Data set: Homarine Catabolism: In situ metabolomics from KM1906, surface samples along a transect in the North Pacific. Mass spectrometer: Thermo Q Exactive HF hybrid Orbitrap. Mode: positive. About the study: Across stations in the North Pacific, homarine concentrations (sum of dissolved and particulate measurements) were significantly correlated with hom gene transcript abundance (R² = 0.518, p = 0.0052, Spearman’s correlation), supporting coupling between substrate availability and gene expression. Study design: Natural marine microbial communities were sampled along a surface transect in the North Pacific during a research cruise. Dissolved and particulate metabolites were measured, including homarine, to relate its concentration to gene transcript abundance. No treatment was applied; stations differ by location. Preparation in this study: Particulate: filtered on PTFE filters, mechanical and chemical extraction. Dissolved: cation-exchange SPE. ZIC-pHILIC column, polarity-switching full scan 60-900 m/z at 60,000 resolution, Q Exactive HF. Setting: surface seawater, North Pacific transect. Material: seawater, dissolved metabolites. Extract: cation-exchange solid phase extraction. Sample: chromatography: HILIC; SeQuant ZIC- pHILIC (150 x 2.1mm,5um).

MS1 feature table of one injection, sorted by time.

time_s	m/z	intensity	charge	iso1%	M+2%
134	202.050	7.9e4	-	-	-
134	225.135	7.7e4	-	-	-
134	155.107	7.6e4	-	-	-
134	346.175	7.4e4	-	-	-
134	177.055	7.3e4	-	-	-
134	150.085	7.3e4	-	-	-
134	172.097	6.9e4	-	-	-
134	139.087	6.7e4	-	-	-
134	187.087	6.2e4	-	-	-
134	208.097	5.9e4	-	-	-
134	177.066	5.4e4	-	-	-
134	191.084	5.3e4	-	-	-
134	183.102	5.3e4	-	-	-
134	195.113	5.1e4	-	-	-
134	210.113	4.9e4	-	-	-
134	183.113	4.8e4	-	-	-
134	136.040	4.5e4	-	-	-
134	167.082	4.5e4	-	-	-
134	256.072	4.0e4	-	-	-
134	185.071	3.7e4	-	-	-
134	178.086	3.6e4	-	-	-
134	184.097	3.2e4	-	-	-
134	181.097	3.2e4	-	-	-
134	148.039	3.1e4	-	-	-
134	193.096	3.0e4	-	-	-
134	262.165	3.0e4	-	-	-
134	163.087	2.8e4	-	-	-
134	238.086	2.6e4	-	-	-
134	258.280	2.3e4	-	-	-
135	315.301	9.5e4	-	-	-
135	82.066	9.2e4	-	-	-
135	238.050	8.2e4	-	-	-
135	265.061	8.1e4	-	-	-
135	255.076	8.0e4	-	-	-
135	230.970	7.8e4	-	-	-
135	199.050	7.7e4	-	-	-
135	212.083	7.3e4	-	-	-
135	152.071	7.2e4	-	-	-
135	254.046	7.1e4	-	-	-
135	211.108	7.0e4	-	-	-
135	237.066	7.0e4	-	-	-
135	169.086	6.5e4	-	-	-
135	276.066	6.5e4	-	-	-
135	203.045	6.3e4	-	-	-
135	232.155	6.3e4	-	-	-
135	215.082	6.2e4	-	-	-
135	271.997	6.2e4	-	-	-
135	204.066	6.1e4	-	-	-
135	127.087	6.1e4	-	-	-
135	227.139	6.1e4	-	-	-
135	421.093	6.0e4	-	-	-
135	123.056	6.0e4	-	-	-
135	191.045	5.8e4	-	-	-
135	217.061	5.7e4	-	-	-
135	116.071	5.4e4	-	-	-
135	192.102	5.3e4	-	-	-
135	142.086	5.2e4	-	-	-
135	264.181	5.2e4	-	-	-
135	169.097	5.1e4	-	-	-
135	249.066	5.0e4	-	-	-
135	209.129	4.9e4	-	-	-
135	150.055	4.8e4	-	-	-
135	196.097	4.8e4	-	-	-
135	221.071	4.8e4	-	-	-
135	193.134	4.7e4	-	-	-
135	141.091	4.6e4	-	-	-
135	204.123	4.5e4	-	-	-
135	203.082	4.4e4	-	-	-
135	122.060	4.4e4	-	-	-
135	230.045	4.4e4	-	-	-
135	267.077	4.4e4	-	-	-
135	222.113	4.4e4	-	-	-
135	170.060	4.2e4	-	-	-
135	213.124	4.1e4	-	-	-
135	205.061	3.7e4	-	-	-
135	316.285	3.7e4	-	-	-
135	216.123	3.5e4	-	-	-
135	155.082	3.4e4	-	-	-
135	228.123	3.4e4	-	-	-
135	140.071	3.3e4	-	-	-
135	139.050	3.3e4	-	-	-
135	157.097	3.2e4	-	-	-
135	316.165	3.1e4	-	-	-
135	249.124	3.1e4	-	-	-
135	227.607	2.8e4	-	-	-
136	215.045	8.7e4	-	-	-
136	256.166	6.6e4	-	-	-
136	166.050	4.7e4	-	-	-
136	178.050	4.4e4	-	-	-
136	130.065	3.8e4	-	-	-
136	125.083	3.6e4	-	-	-
136	120.056	3.4e4	-	-	-
136	109.077	3.3e4	-	-	-
136	314.148	2.7e4	-	-	-
137	315.158	4.1e4	-	-	-
137	165.139	1.9e4	-	-	-
138	243.055	4.6e4	-	-	-
138	329.280	4.5e4	-	-	-
138	180.045	2.2e4	-	-	-
139	194.045	5.9e4	-	-	-
139	128.071	2.7e4	-	-	-
139	252.144	2.5e4	-	-	-
139	148.035	2.4e4	-	-	-
139	186.186	2.1e4	-	-	-
139	226.108	1.9e4	-	-	-
139	219.048	1.8e4	-	-	-
139	217.107	6.5e4	-	-	-
139	97.992	4.1e4	-	-	-
139	123.041	3.3e4	-	-	-
139	87.056	2.7e4	-	-	-
139	173.081	2.4e4	-	-	-
139	187.127	1.9e4	-	-	-
139	104.108	1.7e4	-	-	-
140	111.056	8.8e4	-	-	-
140	280.176	4.2e4	-	-	-
140	117.139	2.0e4	-	-	-
140	150.092	1.9e4	-	-	-
140	235.118	1.7e4	-	-	-
141	212.033	4.6e4	-	-	-
141	328.164	2.6e4	-	-	-
141	213.160	1.6e4	-	-	-
143	181.123	2.1e4	-	-	-
144	278.904	2.9e4	-	-	-
144	149.060	2.6e4	-	-	-
144	188.027	2.2e4	-	-	-
144	91.051	2.2e4	-	-	-
144	357.099	2.0e4	-	-	-
145	234.918	5.6e4	-	-	-
145	171.102	2.4e4	-	-	-
145	167.082	2.1e4	-	-	-
145	147.081	2.0e4	-	-	-
145	334.945	1.9e4	-	-	-
145	140.959	1.9e4	-	-	-
145	411.057	1.8e4	-	-	-
145	262.144	1.8e4	-	-	-
146	139.018	8.8e4	-	-	-
146	168.946	5.0e4	-	-	-
146	128.144	2.6e4	-	-	-
146	88.051	2.6e4	-	-	-
146	388.212	2.2e4	-	-	-
146	240.919	2.2e4	-	-	-
146	148.053	2.0e4	-	-	-
146	183.030	1.8e4	-	-	-
147	94.029	5.2e4	-	-	-
147	174.075	3.6e4	-	-	-
147	256.059	3.5e4	-	-	-
147	157.170	2.7e4	-	-	-
147	96.056	2.2e4	-	-	-
147	186.953	2.0e4	-	-	-
147	160.133	1.9e4	-	-	-
147	218.212	1.7e4	-	-	-
148	124.040	3.0e4	-	-	-
148	164.067	2.9e4	-	-	-
148	90.111	2.3e4	-	-	-
148	246.243	2.1e4	-	-	-
148	343.155	1.6e4	-	-	-
149	72.045	2.4e4	-	-	-
149	112.113	2.0e4	-	-	-
150	114.128	1.7e4	-	-	-
150	155.082	1.6e4	-	-	-
152	353.936	5.5e4	-	-	-
152	60.058	2.3e4	-	-	-
152	186.186	1.5e4	-	-	-
153	105.074	6.4e4	-	-	-
153	190.061	2.2e4	-	-	-
153	169.097	1.9e4	-	-	-
153	142.039	1.8e4	-	-	-
153	288.253	1.6e4	-	-	-
153	178.986	1.5e4	-	-	-
153	162.033	3.8e4	-	-	-
153	355.935	2.8e4	-	-	-
153	179.064	2.2e4	-	-	-
153	78.956	2.1e4	-	-	-
153	151.112	2.0e4	-	-	-
154	144.928	7.1e4	-	-	-
154	198.066	6.2e4	-	-	-
154	135.056	4.3e4	-	-	-
154	149.014	2.4e4	-	-	-
154	154.086	2.1e4	-	-	-
155	141.114	9.2e4	-	-	-
155	163.039	4.5e4	-	-	-
155	382.877	2.2e4	-	-	-
155	84.045	1.7e4	-	-	-
155	422.870	1.7e4	-	-	-
156	139.059	3.1e4	-	-	-
156	536.166	2.3e4	-	-	-
156	190.070	1.8e4	-	-	-
156	136.076	1.7e4	-	-	-
157	193.102	2.4e4	-	-	-
157	197.129	2.1e4	-	-	-
157	136.102	1.9e4	-	-	-
157	259.170	1.8e4	-	-	-
157	227.201	1.7e4	-	-	-
157	334.945	1.6e4	-	-	-
158	84.056	5.8e4	-	-	-
158	165.139	1.9e4	-	-	-
158	185.092	1.7e4	-	-	-
158	230.085	1.6e4	-	-	-
158	164.071	1.5e4	-	-	-
159	123.056	8.2e4	-	-	-
